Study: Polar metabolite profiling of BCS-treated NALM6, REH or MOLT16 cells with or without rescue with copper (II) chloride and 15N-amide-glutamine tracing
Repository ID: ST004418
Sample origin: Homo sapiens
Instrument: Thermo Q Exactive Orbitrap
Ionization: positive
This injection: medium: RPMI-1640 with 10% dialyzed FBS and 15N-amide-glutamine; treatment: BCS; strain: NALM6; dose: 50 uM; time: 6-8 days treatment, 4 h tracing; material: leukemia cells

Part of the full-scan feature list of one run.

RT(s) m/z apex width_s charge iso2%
230 231.097 1.3e5 36 - -
230 180.078 1.2e5 33 - -
230 445.926 1.1e5 23 - -
230 255.097 9.4e4 22 - -
230 120.056 8.8e4 23 - -
232 252.107 5.6e5 23 - -
232 230.066 1.8e5 26 - -
232 72.044 1.0e5 113 - -
232 203.062 8.5e4 39 - -
233 270.060 1.8e5 39 - -
233 183.077 8.7e4 13 - -
233 815.694 6.9e4 10 - -
235 180.095 8.7e4 16 - -
235 780.583 8.5e4 15 - -
236 336.108 2.8e5 36 - -
236 342.026 2.4e5 20 - -
236 173.064 9.4e4 17 - -
236 396.198 7.2e4 17 - -
236 522.087 6.8e4 23 - -
238 85.076 8.3e5 15 - -
238 481.048 3.8e5 22 - -
238 150.113 2.5e5 19 - -
238 359.053 1.6e5 19 - -
238 302.105 1.1e5 35 - -
238 414.028 9.5e4 6 - -
239 142.050 2.5e5 25 - -
239 175.090 7.4e4 57 - -
241 205.086 1.1e5 65 - -
241 284.059 9.4e4 17 - -
241 328.109 8.3e4 83 - -
242 301.102 8.1e5 51 - -
242 139.050 3.0e5 46 - -
242 206.083 2.0e5 28 - -
242 209.154 8.6e4 55 - -
242 403.117 8.3e4 33 - -
242 445.109 7.2e4 29 - -
242 156.113 7.2e4 16 - -
242 445.722 7.1e4 29 - -
243 413.982 2.4e5 7 - -
243 155.045 1.8e5 45 - -
